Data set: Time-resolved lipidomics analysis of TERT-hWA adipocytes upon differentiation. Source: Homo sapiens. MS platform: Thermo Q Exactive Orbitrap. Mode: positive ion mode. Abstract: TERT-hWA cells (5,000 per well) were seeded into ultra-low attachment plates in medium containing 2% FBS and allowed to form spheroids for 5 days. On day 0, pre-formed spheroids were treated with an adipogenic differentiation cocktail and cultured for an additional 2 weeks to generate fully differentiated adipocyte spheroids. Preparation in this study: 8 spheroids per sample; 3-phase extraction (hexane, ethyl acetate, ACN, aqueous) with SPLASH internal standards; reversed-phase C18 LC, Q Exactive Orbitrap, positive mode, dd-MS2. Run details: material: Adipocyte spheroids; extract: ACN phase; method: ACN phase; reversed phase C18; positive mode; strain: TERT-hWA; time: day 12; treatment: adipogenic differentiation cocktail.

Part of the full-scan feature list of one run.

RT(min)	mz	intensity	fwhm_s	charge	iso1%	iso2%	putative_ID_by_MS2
0.90	293.1726	2.5e5	13	-	-	-
0.90	315.0842	2.2e5	8	-	-	-
0.90	271.1518	2.0e5	16	-	-	-
0.90	298.2227	2.0e5	11	-	-	-
0.90	281.1727	1.9e5	16	-	-	-
0.90	266.1729	1.9e5	8	-	-	-
0.94	261.1103	2.4e6	11	1	13	-
0.94	265.1889	2.3e6	8	-	-	-
0.94	451.1650	1.4e6	11	-	-	-
0.94	468.1917	1.3e6	11	1	22	-
0.94	473.1470	6.4e5	11	-	-	-
0.94	257.0246	5.3e5	8	-	-	-
0.94	259.0216	3.5e5	8	-	-	-
0.94	377.2299	1.8e5	11	-	-	-
0.99	299.2695	1.7e6	8	-	-	-	C17H35N2O2+
0.99	279.0935	6.6e5	11	-	-	-
0.99	251.1622	3.0e5	16	-	-	-
0.99	379.2456	2.9e5	19	-	-	-	C20H36NaO5+
1.03	277.1776	8.8e5	11	-	-	-
1.03	317.1361	4.0e5	8	-	-	-
1.03	299.1831	3.1e5	13	-	-	-
1.03	272.1858	3.0e5	13	-	-	-	C14H26NO4+
1.03	348.9902	2.4e5	16	-	-	-
1.03	350.9872	2.1e5	11	-	-	-
1.03	300.2169	2.0e5	13	-	-	-
1.08	327.0082	2.0e6	11	-	-	-
1.08	329.0052	2.0e6	11	-	-	-
1.08	372.0662	1.3e6	11	-	-	-
1.08	374.0631	1.3e6	11	-	-	-
1.08	318.1913	1.0e6	11	-	-	-	C15H28NO6+
1.08	331.0022	6.0e5	11	-	-	-
1.08	453.1680	5.4e5	11	-	-	-
1.08	361.2350	4.7e5	16	-	-	-
1.08	323.1467	4.4e5	11	-	-	-
1.08	375.3372	4.1e5	8	-	-	-	C24H43N2O+
1.08	300.2535	3.7e5	11	-	-	-
1.08	346.2225	2.9e5	11	-	-	-
1.08	340.2119	2.2e5	11	-	-	-
1.08	301.1645	2.0e5	13	-	-	-
1.12	460.2698	9.1e6	11	1	29	-
1.12	432.2386	6.4e6	11	1	26	-
1.12	415.2119	2.9e6	11	1	28	-
1.12	437.1939	6.7e5	11	-	-	-
1.12	486.2662	5.9e5	8	-	-	-
1.12	271.1883	4.0e5	11	-	-	-
1.12	446.2541	2.4e5	8	1	28	-
1.12	266.2328	2.3e5	8	-	-	-	C13H32NO4+
1.21	321.2427	2.9e5	19	1	21	-
1.21	384.3111	2.3e5	19	-	-	-
1.26	432.2516	8.7e6	11	1	24	4
1.26	387.1935	3.6e6	11	1	21	-
1.26	409.1756	2.3e6	11	1	21	-
1.26	404.2202	2.2e6	11	1	19	-
1.26	425.1496	8.5e5	8	1	23	-
1.26	324.2748	3.8e5	8	-	-	-	C16H38NO5+
1.26	458.2478	3.7e5	8	-	-	-
1.26	343.2958	3.7e5	14	1	20	-	C19H39N2O3+
1.26	307.2481	3.6e5	8	-	-	-	C16H35O5+
1.26	375.1993	2.9e5	11	-	-	-
1.30	290.2693	5.6e5	14	1	17	-
1.30	272.2587	5.5e5	14	1	17	-	C16H34NO2+
1.30	257.0998	2.1e5	11	-	-	-
1.35	354.2853	8.3e6	11	1	19	-	C17H40NO6+
1.35	382.3167	8.8e5	8	1	22	-
1.35	372.1363	5.7e5	13	1	21	-
1.35	327.0784	3.9e5	13	-	-	-
1.44	320.2071	1.3e6	13	-	-	-
1.44	348.2383	1.3e6	11	-	-	-
1.44	304.3002	7.6e5	11	1	24	-	C21H38N [M]+
1.44	325.1625	4.5e5	8	-	-	-
1.44	360.3111	3.4e5	13	1	23	-
1.44	332.2798	2.7e5	13	-	-	-
1.53	322.2379	2.0e6	11	1	20	-
1.53	294.2067	2.0e6	11	1	19	-	C17H28NO3+
1.53	388.2122	8.9e5	11	1	23	-
1.53	343.1544	3.9e5	11	-	-	-
1.53	360.1809	3.2e5	11	-	-	-
1.53	365.1364	2.6e5	11	-	-	-
1.57	311.1832	3.2e5	11	-	-	-
1.62	267.1957	9.1e5	8	1	19	-
1.62	312.2535	4.2e5	13	-	-	-
1.62	358.3427	1.9e5	11	-	-	-
1.66	335.1256	8.7e6	8	1	20	2
1.66	313.2851	8.5e5	11	1	20	-	C18H37N2O2+
1.66	330.1702	6.9e5	11	-	-	-	C19H24NO4+
1.66	344.1859	5.0e5	8	-	-	-	C20H26NO4+
1.71	358.2016	3.5e7	11	1	23	3	C21H28NO4+
1.71	313.1436	2.1e7	11	1	20	2
1.71	351.0997	3.8e6	11	1	21	7
1.71	357.1476	2.7e5	13	1	24	-
1.84	312.2301	1.7e6	14	1	16	-
1.84	533.3844	2.2e5	11	-	-	-
1.84	504.3209	2.1e5	8	-	-	-
1.84	548.3471	1.9e5	11	-	-	-
1.84	460.2944	1.9e5	8	-	-	-
1.89	279.1594	1.2e7	11	1	18	2	C16H23O4+
1.89	324.2172	9.7e6	11	1	19	2	C18H30NO4+
1.89	267.1723	4.6e6	11	1	13	-	C12H28O4P+
1.89	301.1414	4.3e6	11	1	17	-
1.89	317.1153	4.9e5	11	-	-	-
1.89	441.3303	2.6e5	14	2	50	-
1.89	463.3434	2.5e5	11	2	46	-
1.93	406.2805	1.5e6	11	1	21	-
1.93	383.2045	6.7e5	11	-	-	-
1.93	361.2225	4.1e5	11	-	-	-
1.93	378.2491	3.9e5	11	-	-	-
1.93	259.1908	3.8e5	11	-	-	-
1.93	371.3271	3.5e5	8	-	-	-	C21H43N2O3+
1.93	304.2486	3.0e5	11	-	-	-
1.93	419.3170	2.3e5	13	2	59	-
1.93	820.6001	2.1e5	8	1	48	-
1.97	399.2512	1.4e6	11	1	21	-	C18H40O7P+
1.97	444.3093	4.4e5	11	-	-	-
1.97	300.2900	4.1e5	13	1	20	-
1.97	776.5739	3.6e5	8	1	43	-
1.97	273.1852	3.6e5	11	1	20	-
1.97	318.2427	2.2e5	13	-	-	-
2.02	732.5477	5.0e5	13	1	42	-
2.07	688.5214	7.2e5	13	1	39	-
2.11	414.1835	3.0e5	487	1	24	-
2.11	526.3959	2.2e5	11	1	25	-	C26H56NO9+
2.11	426.3219	2.0e5	11	-	-	-
2.11	468.3091	1.9e5	16	1	24	-	LPC 14:0, C22H46NO7P [M+H]+
2.15	644.4950	9.9e5	11	1	36	8
2.15	332.3313	4.4e5	13	1	24	-	C23H42N [M]+
2.15	322.2954	3.2e5	19	1	17	-
2.15	482.3696	2.5e5	13	1	30	-	C24H52NO8+
2.15	371.1630	1.8e5	16	1	20	-
2.20	600.4687	1.4e6	11	1	31	7
2.20	308.2798	5.0e5	16	1	17	4
2.20	678.4794	3.6e5	13	1	39	-
2.20	291.2532	2.9e5	13	1	18	-
2.24	556.4426	1.6e6	13	1	31	6
2.24	434.1701	4.9e5	11	-	-	-
2.24	389.1120	3.1e5	11	-	-	-
2.24	438.3431	3.0e5	11	1	23	-	C22H48NO7+
2.24	374.2692	2.3e5	8	-	-	-
2.24	329.2112	2.2e5	11	-	-	-
2.29	494.3247	2.3e6	16	1	27	5
2.29	634.4531	6.1e5	11	1	35	8	C33H64NO10+
2.29	292.2848	4.1e5	19	1	17	-
2.29	264.2535	2.5e5	13	-	-	-	C14H34NO3+
2.29	394.3167	2.3e5	13	-	-	-
2.33	512.4164	2.1e6	11	1	28	5	C26H58NO8+
2.33	590.4269	9.2e5	11	1	33	-
2.33	452.2778	7.0e5	13	1	21	-	C21H43NO7P+
2.38	468.3901	2.1e6	13	1	27	-
2.38	546.4008	1.1e6	13	1	32	6	C29H56NO8+
2.38	448.2911	8.1e5	11	1	27	-
2.38	403.2331	4.7e5	11	-	-	-
2.38	425.2151	4.0e5	11	-	-	-
2.46	424.3637	2.3e6	11	1	25	4
2.46	502.3745	1.5e6	11	1	30	-
2.46	343.3322	4.5e5	13	1	20	-
2.51	373.2377	4.9e5	11	1	23	-
2.51	486.3795	2.4e5	13	1	29	-
2.51	320.2564	2.2e5	16	-	-	-
2.51	298.2744	2.0e5	16	1	22	-	C18H36NO2+
2.51	441.3305	1.8e5	11	-	-	-
2.55	380.3373	1.9e6	11	1	20	3
2.55	458.3482	1.5e6	13	1	28	-
2.55	363.3107	2.3e5	11	-	-	-
2.55	419.3169	1.9e5	13	-	-	-
2.60	326.3783	1.8e6	16	1	24	2
2.60	414.3219	1.3e6	11	1	26	-
2.60	442.3533	4.0e5	11	-	-	-
2.60	776.5737	2.8e5	13	1	38	-
2.60	353.2667	2.0e5	11	-	-	-
2.64	336.3110	1.3e6	13	1	19	-
2.64	314.3420	1.3e6	11	1	21	-
2.64	364.3424	6.1e5	13	1	25	-
2.64	319.2846	2.5e5	13	1	19	-
2.69	482.3249	1.0e6	16	1	23	-
2.69	370.2955	8.5e5	11	1	23	-	C21H40NO4+
2.69	398.3270	5.4e5	11	1	26	-
2.69	732.5478	3.2e5	11	1	41	-
2.73	343.2036	5.6e5	11	1	21	-	C18H32O4P+
2.73	388.2617	5.0e5	11	-	-	-
2.73	688.5215	4.9e5	11	1	39	-
2.73	284.3315	4.8e5	19	1	23	-
2.73	320.3163	4.1e5	16	1	20	-
2.73	354.3006	2.7e5	13	1	21	-
2.73	331.2245	2.6e5	13	1	19	-
2.73	326.2693	2.4e5	13	1	23	-	C19H36NO3+
2.77	644.4953	6.7e5	11	1	35	-
2.82	375.3221	2.1e5	8	-	-	-
2.86	600.4690	8.3e5	11	1	36	-	Polidocanol, C30H62O10 [M+NH4]+
2.95	556.4428	1.0e6	13	1	33	-
2.95	408.2303	5.1e5	59	1	24	-
2.99	512.4167	1.3e6	11	1	28	-	C26H58NO8+
2.99	402.3584	4.5e5	13	1	23	-
3.08	468.3903	1.5e6	11	1	25	-
3.08	375.3221	2.7e5	11	-	-	-
3.08	364.3059	2.1e5	13	-	-	-
3.17	424.3638	1.5e6	11	1	23	-
3.17	530.3487	9.3e5	11	1	33	-
3.17	502.3171	4.5e5	8	-	-	-
3.26	380.3374	1.4e6	11	1	23	-
3.26	508.1893	7.4e5	11	1	40	26
3.26	480.1579	5.2e5	11	1	41	-
